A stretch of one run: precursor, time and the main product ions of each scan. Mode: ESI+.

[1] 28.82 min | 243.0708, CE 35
mz <- c(225.1990, 235.0199, 202.1134, 199.1580, 215.1452, 222.2555, 197.2081, 227.0471, 234.1558, 182.9461, 169.0777, 207.2486, 187.0624, 172.1957, 216.0077, 155.1667, 224.0093, 207.9754, 208.9638, 200.1450, 212.0868, 129.1225, 179.2109, 231.7686, 140.1165, 173.2058, 213.2590)
rel <- c(999, 404, 378, 173, 134, 114, 87, 67, 54, 50, 47, 45, 43, 41, 32, 32, 30, 29, 28, 26, 25, 24, 24, 22, 22, 22, 21)

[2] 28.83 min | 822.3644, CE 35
mz <- c(660.1812, 659.1351, 790.2006, 507.1492, 506.1780, 789.2337, 494.2574, 628.2581, 495.2449, 475.1928)
rel <- c(999, 445, 195, 156, 137, 74, 62, 42, 41, 31)

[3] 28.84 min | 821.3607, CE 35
mz <- c(659.0610, 506.1326, 789.2308, 627.0694, 788.5748, 494.1639, 474.1332, 738.7975, 641.2291)
rel <- c(999, 262, 257, 60, 55, 49, 36, 27, 23)

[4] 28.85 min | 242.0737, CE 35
mz <- c(225.2186, 221.1222, 224.1059, 201.0652, 203.9972, 221.8742, 205.8486, 170.9510, 200.1777, 230.0032, 214.0535, 218.9350, 212.9568, 196.1744, 176.1126, 208.1387, 198.0457, 157.1151)
rel <- c(999, 222, 211, 152, 112, 82, 70, 66, 65, 58, 53, 40, 39, 32, 26, 25, 24, 22)

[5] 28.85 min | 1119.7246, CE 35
mz <- c(795.5459, 947.2750, 1037.6013, 1101.1819, 537.3672, 629.4155, 1021.4846, 1086.9495, 876.8556, 921.2942, 811.2947, 760.0515, 1013.2568, 680.3459, 840.1119)
rel <- c(999, 920, 785, 662, 581, 579, 515, 474, 448, 406, 402, 382, 288, 180, 180)

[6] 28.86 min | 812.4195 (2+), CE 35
mz <- c(737.3959, 680.8776, 736.7487, 789.0211, 738.0554, 680.2548, 1166.5471, 723.2672, 794.1639, 667.0151, 681.5773, 1165.5797, 802.6557, 1164.7529, 1223.5729, 666.1768, 1066.6244, 728.2248, 1067.5291, 1167.5293, 1222.5662, 724.0621, 1065.6477, 728.9388, 995.4946, 996.4915, 789.9926, 308.2052, 439.2518, 994.3455)
rel <- c(999, 470, 367, 301, 275, 261, 186, 170, 132, 123, 116, 106, 102, 91, 74, 65, 63, 62, 56, 52, 52, 47, 34, 33, 30, 29, 25, 23, 22, 21)

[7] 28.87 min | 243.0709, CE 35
mz <- c(225.0033, 202.0513, 234.8900, 226.1344, 198.9539, 160.9432, 200.2426, 219.7749, 215.0562, 197.1511, 201.2043, 211.1393, 158.9266, 228.1887, 239.0788, 144.0781, 222.1437, 159.8925, 214.2328, 106.9705, 88.0394, 172.1794, 102.1232, 169.0231)
rel <- c(999, 355, 156, 117, 116, 109, 98, 94, 77, 71, 69, 69, 42, 41, 37, 35, 33, 27, 27, 25, 25, 24, 24, 22)

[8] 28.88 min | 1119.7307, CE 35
mz <- c(1079.2566, 1055.2195, 933.8953, 622.2688, 702.3547, 701.5457, 1036.2520, 757.9200, 796.4901, 881.2437, 623.5443, 968.3947, 683.5410, 493.2165)
rel <- c(999, 800, 622, 538, 503, 481, 446, 326, 223, 207, 205, 148, 135, 87)

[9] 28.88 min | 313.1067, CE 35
mz <- c(145.0952, 177.0918, 189.0140, 127.1394, 277.0968, 295.0852, 117.1214, 269.1023)
rel <- c(999, 569, 100, 56, 44, 39, 36, 21)

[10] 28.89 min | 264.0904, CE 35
mz <- c(248.9480, 246.2225, 223.0740, 235.9530, 251.0710, 255.1487, 218.0899, 179.9940, 221.0174, 252.1613)
rel <- c(999, 87, 75, 63, 52, 38, 38, 33, 25, 22)

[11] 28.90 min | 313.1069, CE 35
mz <- c(145.1264, 177.0292, 188.9253, 295.0933, 127.1564, 277.1042, 117.0796, 269.0753, 297.1199)
rel <- c(999, 598, 104, 63, 61, 55, 40, 33, 22)

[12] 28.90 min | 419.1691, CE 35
mz <- c(407.7530, 396.1167, 378.1624, 382.1518, 288.2347, 406.4779, 403.8384, 373.8766, 283.7629, 401.2672, 395.4872, 364.7864, 389.3323, 403.0427, 374.8503, 383.2131, 350.0458, 373.1314, 368.2209, 314.9799, 388.2221, 355.1835, 341.0540, 358.7159, 405.0365, 369.3435, 237.0643, 193.1265, 149.1491, 357.2224, 192.1390, 240.0864, 167.1946, 297.1937, 370.4410, 199.0212)
rel <- c(999, 802, 556, 434, 316, 255, 189, 173, 152, 136, 127, 126, 95, 86, 85, 83, 80, 66, 61, 50, 46, 39, 37, 32, 32, 32, 30, 29, 29, 28, 26, 24, 24, 24, 24, 21)

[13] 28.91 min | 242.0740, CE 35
mz <- c(221.0882, 225.1990, 230.1033, 234.2710, 221.9621, 201.1008, 203.9180, 206.0017, 198.0159, 135.1618, 212.2314, 201.8446, 182.0959, 226.9364, 235.0726, 196.0971, 184.1603, 170.2100, 226.1750, 211.1770, 167.9131, 109.1175, 207.0747, 186.2262, 185.1115, 220.0998)
rel <- c(999, 556, 433, 210, 151, 131, 130, 125, 95, 84, 82, 79, 68, 62, 60, 52, 43, 39, 39, 34, 34, 31, 31, 30, 28, 22)

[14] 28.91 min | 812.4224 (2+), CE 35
mz <- c(737.1751, 681.0933, 737.9951, 680.2897, 789.0330, 1166.6360, 723.5086, 1165.7122, 794.1345, 802.6877, 667.0403, 666.2947, 1223.6300, 1222.6631, 722.8030, 728.9180, 1066.5983, 1164.5713, 728.1138, 1067.5160, 1167.6764, 795.0104, 1065.5656, 996.4899, 995.5980, 308.2580, 739.1473)
rel <- c(999, 440, 290, 284, 219, 153, 123, 117, 98, 97, 91, 84, 62, 53, 50, 45, 45, 43, 43, 40, 39, 36, 35, 30, 29, 25, 21)

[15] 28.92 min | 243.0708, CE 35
mz <- c(224.9198, 222.2366, 202.0480, 235.0313, 200.8885, 102.0912, 213.1485, 230.9974, 207.1389, 215.1504, 220.9895, 200.0569, 151.1372, 184.1076, 220.1124, 88.0246, 197.1909, 179.9871, 229.1091, 106.9508, 118.0974, 212.2283, 146.9776, 131.0629, 146.0019, 135.1071, 177.2161, 132.9258, 187.0821, 158.1850, 117.0673, 120.9509, 118.9741, 226.2550)
rel <- c(999, 897, 624, 296, 261, 177, 151, 141, 118, 105, 73, 72, 68, 67, 65, 51, 49, 45, 43, 41, 39, 39, 37, 37, 36, 35, 34, 32, 31, 30, 28, 25, 22, 21)

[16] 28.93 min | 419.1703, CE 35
mz <- c(407.9166, 396.2710, 400.9401, 374.0389, 382.2133, 364.7174, 406.7648, 288.2047, 410.7514, 397.4836, 378.0355, 389.0706, 283.7518, 391.6615, 383.3490, 350.2171, 399.3150, 373.0007, 370.2227, 241.2078, 398.2751, 255.2078, 341.0470, 192.2044, 181.2199, 404.3759, 387.1579, 384.3055, 379.1979, 390.0229, 369.1154, 167.0099, 388.1176, 255.8951, 240.1032, 409.7345)
rel <- c(999, 564, 453, 291, 274, 206, 201, 191, 185, 161, 133, 112, 100, 75, 75, 72, 72, 58, 54, 53, 51, 50, 45, 45, 40, 40, 35, 29, 27, 27, 25, 24, 24, 24, 23, 21)

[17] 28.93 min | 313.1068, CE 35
mz <- c(145.0378, 177.0724, 188.9496, 295.1270, 277.2001, 117.1156, 269.0941, 297.0348)
rel <- c(999, 572, 114, 50, 35, 35, 30, 25)

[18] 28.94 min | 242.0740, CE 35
mz <- c(230.1414, 224.2579, 225.1707, 222.2044, 203.9706, 223.0379, 196.2174, 210.9228, 205.7888, 214.0349, 198.1660, 157.1428, 227.1437, 213.0614, 235.2936, 208.1055, 232.9780, 183.9527, 95.0451, 109.0160, 157.9081, 167.1942, 228.1641, 170.1362, 219.1090)
rel <- c(999, 523, 498, 363, 285, 194, 189, 150, 149, 127, 102, 98, 82, 81, 75, 70, 65, 61, 47, 32, 30, 30, 26, 24, 22)

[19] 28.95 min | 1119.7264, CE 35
mz <- c(1101.9604, 993.0662, 938.0579, 759.8901, 981.1754, 497.0994, 925.1384, 893.2303, 683.2847, 964.9189, 1017.3688)
rel <- c(999, 384, 272, 224, 144, 143, 103, 94, 79, 66, 52)

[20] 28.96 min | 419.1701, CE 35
mz <- c(407.8811, 396.3907, 400.9980, 382.3229, 373.9012, 395.7492, 397.7020, 364.7552, 367.9035, 383.3399, 411.1264, 410.5014, 369.0175, 373.1226, 378.1106, 181.1681, 402.9281, 287.7053, 408.7340, 370.0122, 180.1007, 352.7565, 392.2620, 359.3049, 209.0870, 290.1486, 241.2041, 399.9048, 340.7861, 278.3322, 193.0032, 404.2506, 291.1971, 192.2011, 374.8071, 167.0940)
rel <- c(999, 408, 351, 196, 192, 181, 179, 113, 100, 86, 80, 76, 73, 70, 65, 62, 62, 60, 51, 50, 50, 46, 45, 40, 36, 35, 34, 30, 29, 27, 27, 25, 22, 21, 21, 21)

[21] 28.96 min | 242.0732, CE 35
mz <- c(221.1283, 230.2306, 224.2395, 196.1656, 200.9995, 203.9269, 222.1535, 197.9648, 135.0103, 234.0464, 228.1372, 199.1813, 225.1981, 177.9827, 156.9678, 120.9845)
rel <- c(999, 207, 163, 117, 108, 105, 95, 67, 55, 53, 52, 48, 48, 42, 39, 20)

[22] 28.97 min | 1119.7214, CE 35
mz <- c(1096.7705, 485.0956, 1095.6273, 911.4813, 982.2266, 1082.5276, 538.2365, 909.1887, 987.9773, 1087.9414, 1004.7972, 663.0114, 1099.6610, 1015.7953, 512.7371, 758.1738, 1071.6030, 979.1963)
rel <- c(999, 969, 945, 658, 626, 587, 506, 494, 474, 467, 455, 337, 315, 309, 284, 203, 190, 150)

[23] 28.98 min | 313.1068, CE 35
mz <- c(145.1480, 177.0720, 285.1009, 189.1052, 295.2398, 249.0104, 297.0057, 270.9409, 247.1782, 269.1754, 277.2377, 206.9269, 117.0977, 257.2315, 267.0303, 286.0647, 283.8791, 256.2690, 212.1773, 151.1240, 248.0114)
rel <- c(999, 816, 325, 133, 131, 111, 106, 102, 96, 79, 69, 39, 38, 37, 32, 31, 31, 29, 25, 23, 23)

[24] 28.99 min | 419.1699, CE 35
mz <- c(378.1801, 408.0747, 396.0798, 401.1836, 407.3777, 381.9760, 373.3689, 403.1356, 404.3682, 410.0340, 181.1860, 332.3109, 364.0587, 387.2048, 402.2856, 397.4587, 251.2157, 288.0809, 387.9873, 368.1830, 331.1771, 383.2863, 410.8252, 199.0972, 389.3302, 167.1215, 405.4848, 169.1331, 326.9450, 369.1090, 264.9585, 364.6916, 240.1557, 308.6672, 375.0438, 400.3309)
rel <- c(999, 544, 451, 330, 288, 155, 121, 97, 90, 86, 83, 75, 69, 66, 66, 65, 55, 54, 54, 50, 46, 46, 44, 44, 44, 43, 43, 42, 41, 39, 36, 35, 35, 33, 33, 32)

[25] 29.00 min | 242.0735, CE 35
mz <- c(230.0506, 221.0045, 224.1751, 203.9358, 212.0618, 223.2316, 235.1337, 156.9173, 213.9436, 225.1016, 208.0238, 206.1401, 168.1385, 182.2330, 198.0679, 205.1606, 180.1836, 176.1114, 201.1368, 196.1972, 166.1460, 185.0198, 207.1420, 84.9985, 81.0655, 171.9543, 178.0250, 179.0246, 218.9646, 228.0497, 210.1450, 170.1597, 88.0094, 139.0374, 147.9620, 188.0863)
rel <- c(999, 564, 411, 299, 261, 188, 186, 182, 177, 158, 150, 149, 122, 118, 115, 113, 107, 103, 88, 87, 73, 65, 49, 41, 37, 34, 32, 32, 28, 26, 26, 23, 23, 23, 22, 20)

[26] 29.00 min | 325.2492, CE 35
mz <- c(290.2098, 272.2411, 308.1957, 273.2840, 307.2435, 255.2482, 269.2250, 291.2900, 262.2433, 237.2670, 268.2456, 279.0689, 178.1414)
rel <- c(999, 322, 319, 224, 184, 113, 80, 72, 46, 41, 35, 35, 20)

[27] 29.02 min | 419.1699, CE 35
mz <- c(396.1140, 378.1205, 382.3647, 407.9958, 410.7201, 407.1430, 367.7755, 401.2486, 406.2238, 410.1167, 255.0249, 373.7742, 409.2365, 400.2901, 363.9358, 391.4398, 405.3315, 278.3353, 388.1920, 340.3858, 180.0663, 377.1868, 387.3889, 181.1548, 288.3534, 191.0807, 359.2441, 212.0980, 366.9803, 297.1942, 402.0821, 192.1934, 383.4350, 189.1184, 366.0721, 403.0185)
rel <- c(999, 939, 836, 780, 439, 318, 217, 182, 176, 150, 146, 146, 144, 130, 114, 112, 95, 91, 83, 78, 75, 73, 72, 72, 70, 68, 67, 64, 64, 62, 61, 59, 56, 55, 52, 49)

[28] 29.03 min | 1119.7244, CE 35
mz <- c(1085.4690, 973.0004, 417.0914, 1058.4196, 789.7611, 1043.6458, 1042.9417, 758.2219, 951.8612, 631.3367, 1082.7039, 625.6179, 733.3351, 325.3032, 938.1099, 557.6057, 926.2091, 917.4767, 1065.8638, 957.6049, 1101.2834, 595.2125, 956.6691)
rel <- c(999, 554, 495, 490, 489, 457, 360, 330, 302, 293, 232, 209, 188, 187, 180, 175, 169, 152, 151, 122, 105, 77, 71)

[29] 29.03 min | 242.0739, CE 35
mz <- c(221.0885, 214.1934, 224.1905, 200.9709, 203.9262, 234.2850, 199.1536, 185.1425, 221.8592, 196.0601, 206.1328, 205.0704, 220.2116, 170.1022, 192.1417, 147.0964, 156.1757, 235.2786, 95.9642, 208.1168, 135.1531, 163.1270, 197.1656, 182.9541, 200.1838, 153.1636)
rel <- c(999, 496, 455, 295, 251, 210, 181, 179, 152, 148, 119, 83, 74, 68, 63, 57, 55, 50, 43, 41, 38, 30, 28, 26, 22, 20)

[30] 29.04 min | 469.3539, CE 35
mz <- c(452.9049, 453.8430, 451.1528, 426.1557, 425.1139, 455.0616, 379.1235, 423.1502, 312.0675, 427.9767, 411.2848, 434.3552, 295.0848, 433.5037, 382.2220, 341.0608, 354.3239, 355.2075, 460.8641, 422.4818, 423.9490, 303.1510, 448.1976, 276.2018, 381.1181, 416.2289, 395.0009, 383.1630, 446.9799, 321.1898, 437.1776, 377.2156, 328.8095, 410.1189, 412.1256, 331.9465)
rel <- c(999, 647, 551, 351, 319, 223, 182, 175, 160, 158, 148, 123, 109, 94, 92, 88, 87, 84, 82, 82, 79, 77, 76, 74, 74, 71, 71, 66, 66, 64, 59, 58, 58, 58, 56, 52)

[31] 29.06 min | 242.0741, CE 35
mz <- c(224.2328, 213.8903, 230.0433, 200.8769, 203.9413, 234.2449, 225.0639, 222.1703, 210.0616, 233.0542, 162.9253, 198.9939, 228.1689, 170.0798, 219.9985, 205.9818, 193.1077, 181.1714, 167.1505, 152.0248, 142.1757, 114.0441, 187.0436, 238.1448, 135.1044, 197.1720, 160.1492, 235.2795, 147.1276, 218.9606, 199.9086, 196.1919, 239.0835, 223.1934, 139.1492)
rel <- c(999, 800, 515, 273, 262, 230, 217, 199, 180, 164, 163, 147, 126, 125, 117, 103, 102, 87, 72, 71, 59, 58, 54, 49, 48, 46, 45, 44, 44, 38, 36, 36, 26, 24, 24)

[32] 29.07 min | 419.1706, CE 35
mz <- c(378.1062, 396.0226, 407.8961, 407.0518, 406.3002, 382.0783, 397.8226, 396.9724, 373.1202, 350.0911, 401.3915, 383.0655, 374.0730, 403.1881, 365.0134, 400.4278, 404.0064, 288.0146, 366.6543, 412.4085, 181.0784, 336.2559, 283.7600, 306.2604, 364.1563, 273.3313, 363.1214, 333.9788, 339.1069, 409.2350, 332.9518, 303.2374, 392.8469, 324.6742, 338.2494, 370.3978)
rel <- c(999, 867, 599, 273, 251, 239, 220, 158, 156, 153, 148, 137, 131, 128, 96, 84, 83, 70, 68, 64, 63, 53, 48, 42, 41, 40, 39, 38, 38, 37, 37, 32, 32, 31, 31, 30)

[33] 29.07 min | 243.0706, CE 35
mz <- c(225.0839, 201.9696, 235.2284, 223.9451, 199.0279, 219.8004, 201.0046, 187.1063, 173.0752, 169.2211, 88.0429, 206.9469, 214.8219, 109.1320, 122.9877, 93.0670, 200.0133, 229.1823, 79.0897, 171.9181, 176.1623, 205.1572, 190.7758, 173.9967, 210.0773, 82.0232, 203.2587, 125.0926, 85.0666, 187.9363, 127.1059, 182.9712, 196.8398)
rel <- c(999, 903, 574, 390, 349, 167, 140, 134, 105, 97, 84, 83, 83, 82, 73, 69, 63, 57, 57, 57, 53, 53, 49, 40, 40, 38, 36, 34, 33, 28, 26, 22, 20)

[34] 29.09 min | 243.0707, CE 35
mz <- c(201.8256, 225.1045, 199.0979, 213.8365, 173.2254, 215.1521, 226.0381, 228.0350, 231.0403, 145.1605, 183.2197, 178.8638, 143.0647, 223.9856, 200.0677, 207.9603, 207.2302, 99.0968, 188.1108, 149.1523, 170.9868, 153.1886, 168.2111, 132.9551, 205.1032, 195.9805, 157.0948, 170.1773, 161.0872, 166.0726, 172.0386)
rel <- c(999, 982, 400, 398, 348, 305, 184, 167, 153, 147, 143, 134, 133, 103, 80, 76, 67, 62, 46, 44, 41, 41, 40, 38, 35, 35, 33, 29, 28, 24, 23)

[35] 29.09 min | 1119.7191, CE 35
mz <- c(577.1259, 934.9988, 1103.7570, 757.6274, 1101.4440, 844.1091, 1051.5349, 466.3260, 1003.7549, 631.3683, 555.4155, 938.1792, 884.6331, 525.3753, 1009.3899, 1093.8281, 1067.0903, 1110.0879)
rel <- c(999, 753, 683, 616, 469, 442, 351, 340, 293, 268, 202, 202, 194, 161, 128, 120, 112, 78)

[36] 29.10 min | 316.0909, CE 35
mz <- c(298.2363, 288.0554, 274.7999, 297.3184, 270.0851, 279.2673, 273.1693, 255.0547, 312.1436, 307.3286, 260.9605, 258.1434, 304.1053, 309.1305, 293.7767, 286.1335, 178.0246, 285.0713, 241.2848, 280.2048, 266.7267, 301.0967, 267.3365, 257.0826, 251.1584, 284.1199, 148.1834, 251.9534, 202.0566, 260.0964, 302.7896, 292.9637, 270.9810, 158.1479, 131.0669, 219.2426)
rel <- c(999, 927, 622, 597, 488, 282, 264, 244, 204, 189, 187, 187, 172, 170, 168, 151, 147, 145, 135, 124, 116, 105, 104, 99, 90, 86, 86, 81, 81, 79, 77, 75, 74, 63, 61, 60)

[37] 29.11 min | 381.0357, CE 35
mz <- c(312.9811, 312.0262, 340.1005)
rel <- c(999, 360, 27)

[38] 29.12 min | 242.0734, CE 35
mz <- c(223.1358, 170.1197, 201.0174, 206.1909, 214.2072, 224.2329, 233.0471, 221.0498, 157.0700, 203.9825, 233.9438, 227.1617, 195.9191, 143.8183, 210.0777, 149.1521, 230.1257, 186.2397, 169.0584, 215.2688, 170.8991, 207.9522, 88.0095, 206.8687, 219.0601, 183.1614, 166.0018, 105.0738)
rel <- c(999, 965, 931, 703, 668, 601, 422, 418, 393, 340, 320, 270, 242, 231, 230, 196, 170, 167, 157, 146, 145, 144, 140, 133, 108, 98, 90, 53)

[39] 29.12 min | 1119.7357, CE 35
mz <- c(1011.8488, 1023.8315, 763.6968, 938.2203, 1000.2474, 1076.0574, 776.9630, 1101.4468, 719.3208, 888.1964, 621.7081, 481.3405, 551.3850, 1068.0691, 446.4934, 891.3655, 853.3589, 1054.7017, 347.0698, 595.1228)
rel <- c(999, 607, 429, 429, 391, 364, 348, 339, 302, 281, 188, 161, 160, 145, 121, 114, 85, 67, 61, 49)

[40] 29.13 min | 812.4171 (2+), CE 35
mz <- c(737.5803, 736.9156, 681.0994, 680.2400, 788.8313, 1166.5892, 723.2897, 666.6149, 738.5159, 1165.5499, 794.1375, 789.5356, 802.6301, 1067.4917, 1066.5074, 728.7554, 1223.5706, 1164.5182, 1167.6277, 724.2035, 1222.5811, 795.0807, 995.5374, 1065.4109, 667.4356, 996.5230, 1360.6210, 1224.5037, 994.4400, 308.2143)
rel <- c(999, 651, 541, 281, 209, 160, 155, 149, 148, 134, 119, 118, 89, 80, 72, 70, 66, 63, 54, 54, 46, 42, 40, 33, 31, 30, 25, 22, 22, 21)

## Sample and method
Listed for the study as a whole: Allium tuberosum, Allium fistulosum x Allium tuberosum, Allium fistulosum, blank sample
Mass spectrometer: LTQ-FT (Thermo Fisher Scientific)
Run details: organism: Allium fistulosum x Allium tuberosum; tissue: leaf; cultivar: Nakamidori
Data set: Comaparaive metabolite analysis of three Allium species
